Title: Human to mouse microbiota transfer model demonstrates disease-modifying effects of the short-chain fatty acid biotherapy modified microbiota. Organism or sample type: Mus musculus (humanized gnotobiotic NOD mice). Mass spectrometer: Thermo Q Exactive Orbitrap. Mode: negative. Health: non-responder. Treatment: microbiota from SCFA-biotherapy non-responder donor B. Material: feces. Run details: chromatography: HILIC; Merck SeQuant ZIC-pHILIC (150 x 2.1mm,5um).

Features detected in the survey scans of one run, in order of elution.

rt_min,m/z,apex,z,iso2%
9.76,154.0509,2.7e6,1,-
9.76,245.0934,1.7e6,-,-
9.76,216.0509,1.3e6,-,-
9.76,317.1031,9.3e5,-,-
9.76,659.3315,5.8e5,-,-
9.76,219.1754,2.8e5,-,-
9.77,533.2575,5.8e5,-,-
9.77,273.1342,3.2e5,-,-
9.77,268.0463,2.7e5,-,-
9.79,258.0515,1.4e6,-,-
9.79,253.0830,6.2e5,-,-
9.79,170.0458,5.2e5,-,-
9.79,116.0352,3.4e5,-,-
9.79,262.0939,2.6e5,-,-
9.80,451.0659,2.6e6,-,-
9.80,216.0875,2.0e6,-,-
9.80,220.0644,6.0e5,-,-
9.80,375.1193,4.5e5,-,-
9.80,147.0570,3.9e5,-,-
9.80,158.0640,2.7e5,-,-
9.82,229.1084,8.1e5,-,-
9.82,254.1029,7.0e5,-,-
9.82,505.7432,3.0e5,-,-
9.83,220.0823,1.6e6,-,-
9.83,290.1247,6.0e5,-,-
9.83,193.0175,5.6e5,-,-
9.83,324.0227,3.4e5,-,-
9.83,271.0455,3.0e5,-,-
9.83,281.0353,2.6e5,-,-
9.85,251.1032,1.5e6,-,-
9.85,327.0718,1.2e6,-,-
9.85,362.1173,9.7e5,-,-
9.85,327.0439,6.0e5,-,-
9.85,291.1090,5.1e5,-,-
9.85,469.0758,4.7e5,-,-
9.85,452.0685,4.6e5,-,-
9.85,249.0073,4.3e5,-,-
9.85,229.0826,3.3e5,-,-
9.85,349.1133,3.2e5,-,-
9.85,398.1449,3.1e5,-,-
9.86,200.0564,2.1e6,-,-
9.86,306.0573,8.7e5,-,-
9.86,279.0386,7.8e5,-,-
9.86,334.1143,6.9e5,-,-
9.86,216.0337,6.4e5,-,-
9.86,181.0175,4.3e5,-,-
9.86,348.0928,3.1e5,-,-
9.86,223.0725,2.8e5,-,-
9.86,384.1295,2.7e5,-,-
9.86,365.1533,2.7e5,-,-
9.86,380.0989,2.6e5,-,-
9.88,303.1558,1.1e6,-,-
9.88,408.1773,4.4e5,-,-
9.88,215.1036,4.3e5,-,-
9.88,252.0874,4.2e5,-,-
9.88,130.0508,3.7e5,-,-
9.88,373.1129,2.9e5,-,-
9.88,314.1238,2.9e5,-,-
9.88,204.0647,2.9e5,-,-
9.88,406.1303,2.6e5,-,-
9.88,144.0665,2.6e5,-,-
9.89,265.0444,1.2e6,-,-
9.89,135.0662,5.9e5,-,-
9.89,493.0989,5.1e5,-,-
9.89,198.0406,4.7e5,-,-
9.89,260.0770,3.7e5,-,-
9.89,248.0582,3.4e5,-,-
9.89,194.0455,3.0e5,-,-
9.89,363.1195,3.0e5,-,-
9.89,328.0753,2.8e5,-,-
9.91,174.0987,2.3e6,-,-
9.91,112.0232,6.9e5,-,-
9.91,284.1132,4.4e5,-,-
9.91,214.0450,4.0e5,-,-
9.91,545.2343,3.7e5,-,-
9.91,282.0288,3.5e5,-,-
9.91,423.1614,3.5e5,-,-
9.91,156.0778,3.4e5,-,-
9.91,237.0876,3.2e5,-,-
9.91,163.0247,3.1e5,-,-
9.91,149.0453,3.1e5,-,-
9.91,193.0504,2.9e5,-,-
9.92,240.0877,1.9e6,-,-
9.92,259.1184,1.1e6,-,-
9.92,412.1241,5.9e5,-,-
9.92,284.0535,5.7e5,-,-
9.92,399.1415,3.5e5,-,-
9.92,569.1103,3.2e5,-,-
9.92,353.0333,3.0e5,-,-
9.92,265.0823,2.9e5,-,-
9.92,314.1549,2.8e5,-,-
9.94,165.0227,1.5e6,-,-
9.94,147.0449,9.9e5,-,-
9.94,184.0726,9.6e5,-,-
9.94,835.8722,5.0e5,2,-
9.94,305.0362,3.5e5,-,-
9.94,192.0665,2.9e5,-,-
9.95,530.1281,5.5e5,-,-
9.95,270.0615,3.3e5,-,-
9.97,285.1092,1.4e6,-,-
9.97,218.1030,6.6e5,-,-
9.97,146.0458,4.7e5,-,-
9.97,129.0192,4.5e5,-,-
9.97,263.0226,3.4e5,-,-
9.97,112.0403,3.3e5,-,-
9.97,186.9705,3.3e5,-,-
9.97,166.0778,3.2e5,-,-
9.97,273.0973,3.0e5,-,-
9.98,265.1191,8.7e5,-,-
9.98,228.0511,3.4e5,-,-
9.98,346.1146,3.3e5,-,-
9.98,430.1342,2.9e5,-,-
9.98,123.0450,2.7e5,-,-
10.00,310.0951,1.2e6,-,-
10.00,230.1143,7.3e5,-,-
10.00,413.1645,5.3e5,-,-
10.00,421.1611,3.6e5,-,-
10.00,278.0897,3.2e5,-,-
10.00,182.0902,2.9e5,-,-
10.01,245.1395,1.8e6,-,-
10.01,275.1017,1.0e6,-,-
10.01,292.1041,7.5e5,-,-
10.01,206.9807,6.8e5,-,-
10.01,122.0660,6.4e5,-,-
10.01,246.0451,4.1e5,-,-
10.01,299.1363,3.7e5,-,-
10.01,334.0600,3.2e5,-,-
10.01,397.1594,3.0e5,-,-
10.01,114.0195,2.9e5,-,-
10.01,461.1254,2.8e5,-,-
10.01,289.1655,2.6e5,-,-
10.03,399.1874,4.5e5,-,-
10.03,465.1506,3.6e5,-,-
10.03,326.0874,3.4e5,-,-
10.03,321.1091,3.4e5,-,-
10.03,331.1627,2.7e5,-,-
10.04,207.0169,7.6e5,-,-
10.04,206.9701,5.4e5,-,-
10.04,388.1208,4.1e5,-,-
10.04,244.1176,2.9e5,-,-
10.06,198.0771,1.5e6,-,-
10.06,323.0772,1.2e6,1,-
10.06,331.1022,1.0e6,-,-
10.06,173.0817,1.0e6,-,-
10.06,174.0405,8.5e5,-,-
10.06,336.1086,8.0e5,-,-
10.06,204.9810,6.4e5,-,-
10.06,379.1507,5.9e5,-,-
10.06,171.0298,4.6e5,-,-
10.06,268.9973,3.6e5,-,-
10.06,337.1402,3.2e5,-,-
10.06,340.1389,3.0e5,-,-
10.06,268.9714,2.8e5,-,-
10.07,228.9786,2.3e6,-,-
10.07,410.0759,1.6e6,1,-
10.07,158.0457,7.8e5,-,-
10.07,357.2504,7.5e5,-,-
10.07,201.1133,6.1e5,-,-
10.07,347.1244,4.4e5,-,-
10.07,395.0971,4.4e5,-,-
10.07,168.0663,3.9e5,-,-
10.07,291.0724,3.0e5,-,-
10.07,190.0509,2.6e5,-,-
10.09,196.0003,9.4e5,-,-
10.09,257.1142,4.6e5,-,-
10.09,432.0570,3.4e5,-,-
10.09,150.0730,2.9e5,-,-
10.09,222.0993,2.8e5,-,-
10.09,513.0909,2.8e5,-,-
10.09,135.0451,2.8e5,-,-
10.10,209.9958,4.0e5,-,-
10.10,509.1686,3.4e5,-,-
10.12,460.1921,4.7e5,-,-
10.12,181.5719,4.6e5,-,-
10.12,245.0774,3.5e5,-,-
10.12,258.0609,3.1e5,-,-
10.13,236.0781,1.7e6,-,-
10.13,263.0774,9.1e5,-,-
10.13,149.0718,7.5e5,-,-
10.13,343.1507,3.7e5,-,-
10.13,399.1781,2.8e5,-,-
10.13,238.1083,2.7e5,-,-
10.15,202.1034,1.5e6,-,-
10.15,196.9926,7.1e5,-,-
10.15,223.0822,6.3e5,-,-
10.15,193.0720,4.1e5,-,-
10.15,350.1349,3.9e5,-,-
10.15,305.1154,3.4e5,-,-
10.15,339.1181,3.0e5,-,-
10.16,244.0825,2.0e6,-,-
10.16,199.0723,1.0e6,-,-
10.16,327.1322,8.1e5,-,-
10.16,377.1560,4.2e5,-,-
10.16,353.0864,3.5e5,-,-
10.16,135.0367,3.0e5,-,-
10.16,483.2358,2.9e5,-,-
10.16,301.0567,2.7e5,-,-
10.18,292.0821,6.7e5,-,-
10.18,412.1873,4.2e5,-,-
10.18,357.0822,3.5e5,-,-
